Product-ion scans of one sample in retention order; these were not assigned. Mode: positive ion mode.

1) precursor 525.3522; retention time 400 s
106.0507 7
117.0939 7
172.9511 5
173.0219 6
184.0775 23
215.1492 6
341.3070 52
344.3355 5
361.1924 5
510.4081 6
522.3602 12
522.4771 5
522.8616 7
525.3510 100

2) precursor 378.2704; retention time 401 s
84.0785 45
151.0966 39
163.0734 45
256.9004 55
299.1504 39
311.9797 30
319.2288 35
338.2745 42
339.2164 100
340.0980 47
353.1625 33
359.3522 76
367.7520 33
376.2537 65

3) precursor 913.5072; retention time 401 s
89.0609 8
199.0809 8
226.1317 10
240.9496 9
252.9203 9
312.1013 9
320.8904 12
378.3094 9
422.3157 11
482.3799 10
501.2019 11
508.2621 9
851.5364 12
913.5099 100

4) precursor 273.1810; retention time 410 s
103.0768 9
125.1319 11
158.0584 7
212.1197 8
212.2145 7
217.1031 7
229.0790 7
230.2194 7
231.2213 16
231.9667 7
238.2258 7
248.2445 7
249.2413 7
273.1778 100

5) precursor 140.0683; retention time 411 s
82.0673 11
90.9488 5
99.0865 4
114.0899 6
140.0676 100

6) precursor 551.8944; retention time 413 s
97.0992 38
117.0755 38
133.0823 34
175.1354 100
184.0747 89
186.1240 34
215.1447 36
233.1764 35
280.8547 34
313.2807 53
447.8379 52
485.8769 46
547.1010 35
549.3226 38

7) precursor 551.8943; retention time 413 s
155.0107 50
166.0656 40
175.1311 100
189.1020 40
199.1504 43
303.1812 43
349.2461 57
394.2686 50
407.2968 63
463.2584 68
486.0021 42
489.3755 50
505.3665 88
513.3103 57

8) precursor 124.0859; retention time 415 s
83.0573 4
122.3344 5
124.0875 100

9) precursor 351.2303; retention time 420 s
77.0067 4
86.0975 4
109.1042 4
138.9858 3
168.9823 4
173.1325 5
184.0736 3
194.0859 3
256.2614 4
273.1996 5
327.1623 4
329.2112 5
349.1853 9
351.2314 100

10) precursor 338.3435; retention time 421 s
76.0363 33
83.0874 20
93.0700 32
109.0971 38
111.0786 21
136.1172 21
163.1467 25
184.0747 23
254.2463 23
265.2599 39
311.1950 39
321.3315 31
331.2216 21
338.3438 100

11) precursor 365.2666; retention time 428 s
89.0555 10
121.1021 6
141.0226 7
151.0976 5
236.2347 5
243.0595 7
257.0564 5
265.0481 5
307.2586 6
337.2014 6
338.2133 8
347.3068 8
353.2112 12
365.2660 100

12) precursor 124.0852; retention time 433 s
101.9482 5
124.0865 100

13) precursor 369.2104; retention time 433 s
83.0826 21
86.0819 24
131.0845 25
132.0052 26
159.0769 30
179.0726 25
191.0495 23
195.9742 25
230.1914 25
233.0694 24
262.9862 23
308.1664 27
313.9523 24
369.2059 100

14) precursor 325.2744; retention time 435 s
80.9460 40
109.1050 60
111.1198 94
125.1272 60
130.1295 100
135.1155 40
209.0788 43
216.0756 38
219.1361 40
269.1002 51
285.2730 51
292.2345 72
305.2795 51
323.0836 40

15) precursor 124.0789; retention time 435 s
102.0193 100

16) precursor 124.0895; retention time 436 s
115.9607 4
124.0875 100

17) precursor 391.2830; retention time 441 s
101.0604 5
132.0411 5
193.0849 6
260.0872 6
261.1234 11
345.2099 15
346.2200 7
348.1818 5
363.2151 12
364.2242 7
371.2165 5
389.1766 6
389.2894 6
391.2801 100

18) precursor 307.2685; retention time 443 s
80.9489 9
81.0700 27
95.0852 34
123.1163 12
151.1082 10
179.1786 10
194.1551 10
209.1499 9
229.2037 12
248.2527 10
251.1985 18
270.9704 9
305.1452 11
307.2646 100

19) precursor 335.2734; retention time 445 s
75.0432 75
93.0570 100
125.0866 47
173.1307 47
180.1138 66
204.1421 54
214.1404 75
231.1301 41
254.2146 73
294.1306 37
317.3066 37
318.2942 37
319.2259 42
333.2018 66

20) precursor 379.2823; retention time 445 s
86.0971 5
98.9775 4
113.1362 5
118.0877 10
190.8985 4
194.0971 4
230.9665 4
261.1082 5
265.2564 12
337.1075 7
359.2369 6
377.1726 6
377.3275 7
379.2809 100

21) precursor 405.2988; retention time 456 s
85.1019 4
120.0843 4
157.0161 4
215.1825 4
303.2321 8
321.2080 5
339.2173 16
360.3243 28
369.3167 4
381.1967 4
384.4218 5
387.1590 5
403.2658 4
405.2990 100

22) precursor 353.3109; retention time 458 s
79.0222 22
105.0055 21
125.0823 26
131.0905 32
167.0662 19
167.1481 17
179.0687 18
182.9056 21
197.0822 17
233.1207 23
313.2934 31
331.3112 21
351.1347 40
351.2887 100

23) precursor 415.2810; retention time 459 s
119.0498 6
133.0275 26
155.1004 7
191.0024 7
204.0493 6
226.1093 7
227.0607 7
240.8474 12
327.1841 11
327.2352 36
404.2756 8
413.2794 6
413.3425 6
415.2771 100

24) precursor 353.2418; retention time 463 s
89.0403 6
117.0703 9
121.1070 8
125.0765 6
156.0486 7
165.1202 7
181.0839 9
224.1088 10
292.2825 7
320.2397 6
331.3004 26
334.2847 9
351.2888 100
353.2374 6

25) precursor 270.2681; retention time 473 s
86.0608 64
161.0607 100
199.1160 81
230.1343 53

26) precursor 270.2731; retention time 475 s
105.0004 44
123.0496 97
132.9881 100
184.8890 47
218.8875 75
230.1334 67
231.1190 53
254.9845 72

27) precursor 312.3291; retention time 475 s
88.0759 93
95.0823 50
149.0614 100
168.0416 70
184.8819 50
200.0486 83
218.8680 61
237.1154 37
238.8804 83
254.1333 41
256.2675 33
270.2746 41
277.2079 33
290.8950 48

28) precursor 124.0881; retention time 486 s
83.0620 2
115.9648 2
124.0868 100

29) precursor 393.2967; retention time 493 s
109.1029 5
114.1395 4
147.1179 5
149.0225 100
150.0247 12
167.0376 14
175.1452 4
223.1012 5
249.0786 5
385.3296 5
391.2066 7
393.2990 27

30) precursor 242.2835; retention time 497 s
85.1017 100
184.0806 45
184.8881 25
190.1272 21
200.9050 25

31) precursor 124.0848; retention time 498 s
83.0603 1
84.0432 1
116.9724 2
124.0873 100

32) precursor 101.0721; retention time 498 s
78.0591 10
79.9989 9
83.0870 11
97.0090 10
98.0068 7
101.0717 100

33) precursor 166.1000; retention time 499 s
77.0367 7
83.0630 6
124.0868 75
148.0862 7
149.0733 5
166.0977 100

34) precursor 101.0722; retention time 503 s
89.0027 9
97.0132 6
98.0079 25
101.0728 100

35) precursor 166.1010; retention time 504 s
82.0668 13
84.0478 9
124.0632 6
124.0875 100
125.0729 6
125.0868 13
127.1118 5
137.9456 8
149.0712 5

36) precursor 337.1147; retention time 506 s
81.0710 79
97.0970 67
101.0711 92
109.0958 90
151.9995 62
193.1157 51
210.8232 56
218.8768 77
219.2154 59
279.1221 100
302.8646 64
330.6626 46
333.0402 62
335.1986 69

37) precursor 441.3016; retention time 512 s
89.0606 10
157.0905 8
162.9055 8
179.8802 8
184.8889 21
205.8867 8
294.0799 10
304.9813 8
315.1677 9
344.8238 11
361.2646 8
430.6582 8
439.2734 10
441.3005 100

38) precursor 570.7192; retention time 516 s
115.0794 14
190.1046 16
199.1022 15
229.1519 15
233.1766 19
244.1673 16
284.2871 15
298.2950 14
300.2927 21
302.8296 15
369.1837 14
567.3488 18
568.5816 25
570.7169 100

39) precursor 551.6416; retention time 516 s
85.1012 15
117.0973 18
200.8686 21
266.2896 16
298.3465 100
298.8349 15
336.6794 15
340.3227 15
348.8451 15
407.9263 19
521.1657 21
535.5167 20
549.5248 15
549.8989 16

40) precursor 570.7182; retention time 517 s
81.0288 9
157.1267 4
163.0825 4
186.1229 11
215.1472 4
244.1755 4
284.8165 8
409.2640 4
483.5890 4
560.4182 4
565.5251 4
567.4166 5
568.5762 11
570.7202 100

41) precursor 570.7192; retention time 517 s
117.0889 11
152.0126 4
157.1035 4
169.0314 5
186.1242 6
247.8306 4
267.1708 4
284.2934 8
313.2021 4
436.9827 4
517.3615 4
567.4465 6
568.5654 15
570.7187 100

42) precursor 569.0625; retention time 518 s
81.0347 47
117.0910 65
157.1016 49
186.1282 69
215.1410 91
261.2206 53
282.2765 100
301.1788 49
310.3153 100
312.3260 79
340.7815 49
535.1405 60
553.3864 51
567.4247 54

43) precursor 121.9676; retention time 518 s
103.9455 13
118.9691 11
121.9660 100

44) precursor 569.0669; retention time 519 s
81.0312 100
180.1490 37
192.0186 37
200.9521 46
247.8455 56
255.1444 35
267.1654 43
273.1798 45
282.2811 57
327.3389 55
413.9711 51
424.7374 37
562.3765 41
563.3721 88

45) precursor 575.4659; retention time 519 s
157.1248 6
177.0926 5
184.8918 5
185.8859 5
217.1036 5
295.2220 6
321.2350 6
515.6047 5
527.5494 4
572.0541 8
573.3345 5
573.4417 6
573.4870 5
575.4644 100

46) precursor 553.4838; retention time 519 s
117.0898 6
190.9027 5
281.2456 6
298.3510 12
299.3502 5
550.6275 100
551.6343 52

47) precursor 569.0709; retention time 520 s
117.0909 100
159.1329 26
186.1286 74
199.0984 36
267.1747 50
273.1918 27
282.2846 37
300.2870 32
310.3079 38
311.3074 28
444.3755 32
512.0809 30
542.7561 27
566.5811 38

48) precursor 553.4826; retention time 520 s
186.1252 4
197.1571 4
263.2416 7
281.2495 6
298.3451 19
550.5305 5
550.6287 98
551.6348 100

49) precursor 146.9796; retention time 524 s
104.0458 18
121.9684 6
122.9705 4
123.9649 100
130.0325 6
133.9586 10
146.9789 59

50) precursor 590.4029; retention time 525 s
81.0316 6
117.0895 8
175.1305 7
186.1222 10
301.1418 4
420.8913 5
470.3686 4
576.5815 6
587.4612 6
587.5481 100
588.3833 5
588.5526 45
588.8890 7
590.4012 72

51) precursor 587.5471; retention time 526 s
99.0585 6
170.9983 8
175.1363 7
184.8876 9
186.1203 7
221.1454 8
247.8124 9
284.8142 10
299.1454 21
301.1483 7
363.3047 8
380.2531 7
545.8700 7
587.5451 100

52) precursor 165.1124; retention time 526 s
81.0424 5
83.0599 14
124.0869 100
125.0709 6
148.0812 11
148.1115 10
149.0965 6
165.1098 42

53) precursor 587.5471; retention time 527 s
117.0924 16
178.1283 7
236.9770 5
244.1693 5
273.1880 7
299.1360 14
311.2209 6
352.8031 8
447.7095 5
539.6372 5
574.8737 5
583.0881 6
585.4424 9
587.5450 100

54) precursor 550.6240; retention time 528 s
101.0660 2
139.0231 2
150.1012 1
176.9992 2
284.7986 1
285.8087 2
298.3470 9
329.1930 1
385.9930 2
460.6552 1
474.3501 1
518.5049 1
549.1102 2
550.6284 100

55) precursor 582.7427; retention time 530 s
81.0312 100
99.0424 27
117.0913 35
207.1322 25
233.1746 48
267.1800 30
273.1824 32
279.2364 35
281.2466 37
291.2130 25
293.1882 27
299.1414 71
302.2077 37
579.6637 36

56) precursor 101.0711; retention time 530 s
98.0097 7
101.0706 100

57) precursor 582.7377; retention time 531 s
81.0317 59
87.0446 31
99.0790 39
117.0920 77
175.1332 34
186.1252 100
214.1646 33
215.1479 33
244.1686 39
299.1407 58
369.7917 44
446.8161 30
467.3062 34
564.5718 33

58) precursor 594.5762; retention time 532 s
190.9067 15
195.1026 11
236.2388 28
254.2509 15
258.8890 14
264.2702 81
309.3311 18
337.9961 12
343.1671 11
576.5698 100
577.5756 39
591.0727 42
591.4025 44
591.7455 17

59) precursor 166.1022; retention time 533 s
85.0401 4
121.0519 3
123.0921 3
124.0602 3
124.0882 57
125.0842 5
147.0919 3
148.0846 3
166.0982 100

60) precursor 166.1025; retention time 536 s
83.0598 6
84.0559 6
107.0605 4
121.8592 8
124.0862 69
125.0705 8
125.0965 6
148.0876 5
166.0998 100

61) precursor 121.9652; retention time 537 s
80.9315 7
81.0732 10
82.0660 12
83.0365 9
95.0635 9
107.0137 14
121.9670 100

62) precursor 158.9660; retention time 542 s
90.9768 100
117.9557 5
134.9901 12

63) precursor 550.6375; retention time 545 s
81.0716 17
121.0644 18
183.0605 16
186.1256 14
216.9261 15
217.9286 16
282.2183 15
298.3464 100
346.2486 16
447.7257 16
480.6955 17
534.4956 18
547.5040 20
548.4277 16

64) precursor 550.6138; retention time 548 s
107.9649 11
158.9634 24
161.0583 12
216.9060 10
216.9272 20
245.1128 12
252.8807 11
273.0463 15
282.2573 11
294.8089 13
298.3499 100
415.0688 12
481.2655 13
503.2271 11

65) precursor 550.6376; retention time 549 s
82.9441 13
162.9063 10
190.8868 7
197.1316 7
213.1256 7
243.8149 8
245.1137 9
249.0491 7
298.3070 7
298.3487 100
299.3513 9
317.8715 9
318.8462 7
548.6136 7

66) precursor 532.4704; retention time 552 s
90.9767 32
158.9658 27
163.1547 10
198.0839 9
226.9505 65
227.9543 17
326.8848 8
336.9234 12
362.9268 15
368.9084 9
389.1967 12
420.7855 10
471.7802 9
532.4668 100

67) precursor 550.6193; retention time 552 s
181.0770 12
184.8843 10
215.1526 11
218.9221 13
282.2730 14
297.2966 13
298.3477 100
299.3529 42
310.2752 9
312.0925 10
385.1909 11
433.7555 11
511.1765 9
547.3792 9

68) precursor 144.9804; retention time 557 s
121.9664 100
131.9609 15
144.9799 34

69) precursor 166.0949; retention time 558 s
124.0877 100
125.0716 6
125.0874 6
166.0985 75

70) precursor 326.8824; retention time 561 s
90.9763 100
108.9763 5
117.9801 6
146.0593 5
158.9639 46
160.1823 7
184.8847 5
190.9018 8
193.9248 4
194.0173 5
256.9800 4
279.0512 5
280.9096 6
325.1459 8

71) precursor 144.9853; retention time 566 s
121.9663 100
131.9615 11
144.9828 22

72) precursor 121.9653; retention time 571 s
107.0612 16
121.9677 100

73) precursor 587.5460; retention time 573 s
80.9484 6
206.1433 6
254.9870 5
352.8978 4
353.1021 4
357.8738 6
380.9965 4
389.8968 4
420.7846 4
542.9945 4
583.3504 4
584.4077 8
585.4885 5
587.5480 100

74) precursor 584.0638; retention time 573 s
90.9770 26
99.0787 30
184.8889 36
195.9706 33
208.9129 38
221.1167 30
226.9446 40
253.0694 33
263.9560 33
377.1897 32
478.2058 31
582.3052 46
582.3746 100
584.0652 99

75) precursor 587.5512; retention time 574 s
80.9507 6
90.9762 6
126.0266 3
158.9633 4
190.9050 4
226.9482 4
352.8953 4
399.3160 4
420.8669 4
565.8914 4
584.0534 6
584.3912 12
585.4896 3
587.5474 100

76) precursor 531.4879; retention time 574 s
90.9763 7
120.9930 3
135.0814 3
153.9284 4
158.9645 5
184.8897 6
190.9091 3
195.9693 4
226.9507 41
284.8051 3
303.1160 3
308.9356 4
374.7611 3
531.4848 100

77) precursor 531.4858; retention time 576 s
90.9744 7
158.9600 5
211.0940 2
226.9509 24
234.0096 2
259.0010 2
263.9538 3
364.0444 2
507.3555 2
528.5337 2
529.2222 2
529.3742 2
529.4341 3
531.4849 100

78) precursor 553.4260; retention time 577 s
298.3465 12
550.6285 100
551.6319 44
553.4215 5

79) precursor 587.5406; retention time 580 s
80.9485 19
90.9765 31
125.0845 25
216.9253 44
218.9392 25
226.9494 100
248.8644 41
253.9293 27
348.9351 22
352.8015 32
352.8948 34
362.9165 29
462.0091 29
494.9051 26

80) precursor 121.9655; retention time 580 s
103.9570 12
116.9838 10
121.9671 100

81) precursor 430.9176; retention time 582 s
90.9757 32
158.9661 30
172.0987 5
226.8612 6
226.8949 6
226.9521 100
228.9869 7
267.1244 8
304.9800 6
315.9680 7
400.7943 7
428.3021 11
429.2892 9
429.3342 7

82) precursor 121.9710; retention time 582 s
98.9430 100

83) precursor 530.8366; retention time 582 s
90.9772 14
152.9639 5
158.9653 35
159.9700 5
192.9036 8
226.0324 5
226.9525 100
252.9776 5
296.8707 5
309.1254 5
325.1376 7
337.1905 5
489.0219 6
529.2883 13

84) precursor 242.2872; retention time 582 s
90.9764 4
127.1487 4
139.1494 5
143.9569 5
184.8877 6
202.9511 3
242.2854 100

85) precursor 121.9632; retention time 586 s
84.9949 6
121.9665 100

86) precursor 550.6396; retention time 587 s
85.1066 11
216.9209 19
295.8978 15
296.3294 12
297.3353 11
298.3005 18
298.3498 100
299.3527 11
345.2437 11
346.2498 14
508.5931 11
547.4991 14
547.8387 11
548.4534 11

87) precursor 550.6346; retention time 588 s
80.9482 1
90.9769 2
148.0051 1
158.9629 1
169.0325 1
195.9721 1
238.1170 1
264.2676 1
298.3529 8
299.3463 2
422.0589 1
435.2435 1
471.4205 1
550.6279 100

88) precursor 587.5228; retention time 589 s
90.9769 60
152.9664 43
158.9617 54
216.9223 100
221.1599 78
226.9537 83
232.9148 50
286.9901 60
315.1945 47
346.0282 43
352.9080 47
368.9430 42
583.3851 54
585.4506 57

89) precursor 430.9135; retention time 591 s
90.9770 21
158.9667 21
162.9972 6
184.8879 9
191.0199 8
226.9529 100
227.9593 9
315.1994 7
366.2693 9
369.1856 6
428.3193 20
428.7423 9
429.2234 7
429.2818 25

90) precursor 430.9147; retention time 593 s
87.9795 6
90.9776 31
158.9651 58
166.0842 6
186.0623 6
187.0319 5
198.9550 6
226.9534 100
295.8971 7
295.9367 5
371.1863 7
395.1532 5
428.3030 9
429.2838 22

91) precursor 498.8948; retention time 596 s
90.9773 34
158.9657 24
184.8922 16
209.9060 9
219.0523 10
226.9510 100
231.2543 8
255.0781 7
362.9210 8
431.8726 8
431.9138 6
437.2246 7
494.3937 9
497.3373 14

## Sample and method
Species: Homo sapiens
Acquired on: impact
Preparation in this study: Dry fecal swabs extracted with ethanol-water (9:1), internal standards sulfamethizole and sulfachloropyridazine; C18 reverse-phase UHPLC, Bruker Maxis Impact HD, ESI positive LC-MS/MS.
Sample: extract: ethanol-water (9:1); time: day 6; clinical group: healthy; method: C18 reverse phase, ESI positive, Maxis Impact HD; material: feces
Dataset: Malawi Legume Study
Repository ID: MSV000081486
